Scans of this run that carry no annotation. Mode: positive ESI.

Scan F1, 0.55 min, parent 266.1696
112.114;16.3
117.034;8.7
122.073;10.8
123.046;100.0
136.061;14.9
137.062;8.3
144.049;9.3
145.066;10.3
165.057;13.6
222.113;47.0

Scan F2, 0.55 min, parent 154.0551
80.050;21.5
108.046;100.0
109.048;15.8
136.012;3.4
136.042;15.9
138.059;3.4

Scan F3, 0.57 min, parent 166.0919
91.055;6.6
103.055;100.0
104.057;6.1
116.049;4.3
119.075;7.5
119.962;4.4
120.083;51.3
121.085;12.2

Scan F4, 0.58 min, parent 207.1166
115.055;28.6
117.060;26.7
118.066;100.0
130.069;17.7
132.081;27.7
142.065;17.1
143.074;49.0
144.081;25.9
146.061;65.6
170.064;19.6

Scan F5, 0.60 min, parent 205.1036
115.056;25.4
118.066;100.0
130.068;15.0
132.081;27.0
142.069;15.3
143.074;53.9
144.082;31.3
146.061;77.6
159.093;13.7
188.073;13.7

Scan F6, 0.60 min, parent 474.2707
123.047;6.8
165.056;11.6
222.112;100.0
223.120;9.6
224.130;3.1
236.131;13.5
253.162;3.7
254.149;5.2
310.218;3.7
457.236;4.1

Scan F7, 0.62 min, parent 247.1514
117.068;7.8
118.066;41.5
142.067;7.2
143.075;16.5
144.082;30.8
145.082;6.7
146.061;100.0
147.065;8.6
170.062;22.2
188.071;26.0

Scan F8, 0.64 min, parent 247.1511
115.055;6.5
118.067;61.7
119.070;6.8
142.066;11.7
143.073;19.8
144.082;29.9
146.061;100.0
147.064;12.6
170.061;20.5
188.072;25.2

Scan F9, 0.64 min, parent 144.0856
90.048;7.2
91.055;18.0
115.055;100.0
116.059;20.2
117.057;57.8
118.055;7.5
118.075;7.2
127.054;11.7
128.052;13.6
142.068;14.5

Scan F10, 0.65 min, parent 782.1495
144.082;100.0
145.085;10.1
161.108;9.8
622.029;16.5

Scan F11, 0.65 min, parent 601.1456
257.046;20.4
279.019;17.5
297.039;19.3
311.050;42.5
325.063;16.6
335.091;17.5
337.202;19.1
431.073;92.9
449.082;100.0
450.083;40.7

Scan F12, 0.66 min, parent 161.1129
91.054;9.6
103.055;6.9
115.056;29.8
116.055;5.0
117.061;22.6
128.059;4.8
143.074;54.6
144.082;100.0
145.086;11.9
155.063;9.7

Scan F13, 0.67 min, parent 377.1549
115.958;6.7
131.979;7.7
144.083;8.3
200.085;9.9
216.077;10.5
243.089;100.0
244.087;13.7
335.163;7.2
353.186;6.9
377.149;21.5

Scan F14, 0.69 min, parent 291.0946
123.045;61.0
124.047;10.4
139.040;100.0
147.045;32.6
161.061;23.5
165.057;11.7
177.054;9.2
179.071;10.7
189.059;10.1
207.064;12.9

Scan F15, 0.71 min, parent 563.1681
107.049;40.9
119.051;55.0
139.040;48.7
147.045;100.0
167.035;30.8
231.067;54.1
255.065;35.1
273.078;54.3
275.055;41.1
287.055;65.8

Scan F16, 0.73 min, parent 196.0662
80.051;9.0
108.044;54.3
109.044;10.4
110.071;19.3
123.042;17.0
135.046;10.8
136.041;38.2
138.068;100.0
139.070;10.6
178.048;20.3

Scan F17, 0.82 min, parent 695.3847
222.114;100.0
223.115;26.6
236.128;9.3
293.184;49.7
477.992;17.5
487.569;9.4
513.304;11.0
520.002;12.4
622.024;16.9
693.344;10.1

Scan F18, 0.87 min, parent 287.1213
105.035;32.7
119.053;8.7
150.092;17.0
168.104;100.0
172.088;27.6
173.107;15.1
198.068;9.6
216.077;9.5
243.089;16.7
244.110;8.4

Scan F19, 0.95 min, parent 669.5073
393.969;7.1
475.994;4.7
539.912;4.6
540.015;12.2
602.019;15.9
603.022;5.3
604.033;5.3
622.029;100.0
623.029;9.9
659.980;6.9

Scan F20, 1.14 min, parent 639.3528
219.152;15.1
222.113;36.9
223.114;9.8
293.190;16.9
517.999;11.6
542.004;9.2
582.013;14.1
602.019;100.0
603.020;16.3
639.345;23.7

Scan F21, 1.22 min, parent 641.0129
219.152;8.3
222.117;11.5
293.184;9.7
518.010;9.8
540.011;6.8
562.016;10.1
582.020;18.2
602.022;100.0
603.024;18.6
639.346;12.1

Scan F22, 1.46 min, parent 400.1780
115.959;58.6
116.975;12.3
133.971;55.9
151.981;35.3
221.110;100.0
247.132;23.5
247.938;14.0
271.935;12.0
333.945;11.8
373.967;29.1

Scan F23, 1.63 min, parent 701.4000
133.971;6.6
279.060;6.0
601.972;4.7
622.044;5.7
644.012;29.7
701.392;100.0

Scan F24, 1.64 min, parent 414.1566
172.094;10.2
221.108;100.0
222.119;11.3
247.126;10.3
269.073;8.1
337.204;4.4
339.223;4.9
366.179;8.9
414.153;7.6

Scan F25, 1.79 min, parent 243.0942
145.076;28.1
157.066;9.6
170.073;43.4
172.088;100.0
173.090;19.7
198.067;81.6
199.073;16.0
200.082;10.5
216.078;85.2
217.081;11.1

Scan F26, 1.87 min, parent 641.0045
248.986;6.6
518.011;8.7
540.001;6.7
562.011;13.0
582.022;9.0
599.952;6.7
601.928;6.4
602.019;100.0
603.020;27.5
637.967;10.9

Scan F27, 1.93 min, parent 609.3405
123.047;10.0
136.075;7.8
165.048;6.4
207.146;7.5
222.112;100.0
223.119;8.1
293.187;17.2
337.186;7.3
371.191;10.9
372.192;5.9

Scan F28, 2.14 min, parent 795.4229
110.072;40.6
155.083;16.2
263.140;100.0
264.141;30.3
310.140;20.1
311.137;14.7
443.211;13.2
540.011;12.8
711.922;16.5
792.338;14.3

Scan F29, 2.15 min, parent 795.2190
110.072;58.4
155.085;18.9
213.086;18.5
263.141;100.0
264.145;15.6
283.141;20.1
310.140;26.5
464.218;23.2
729.926;14.4
792.343;14.9

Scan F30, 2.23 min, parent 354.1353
210.039;100.0
211.039;22.1
212.038;6.7
221.110;36.8
247.124;6.1
248.125;5.4
253.080;69.2
254.084;11.2
279.097;18.4
280.102;6.1

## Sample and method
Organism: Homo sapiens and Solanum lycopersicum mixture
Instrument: maXis
Study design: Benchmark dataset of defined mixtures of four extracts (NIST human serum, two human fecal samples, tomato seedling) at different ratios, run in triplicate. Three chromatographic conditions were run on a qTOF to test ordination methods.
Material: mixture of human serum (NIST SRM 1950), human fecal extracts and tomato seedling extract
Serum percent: 50
Extract: 70/30 methanol/water, SPE Oasis HLB
Study: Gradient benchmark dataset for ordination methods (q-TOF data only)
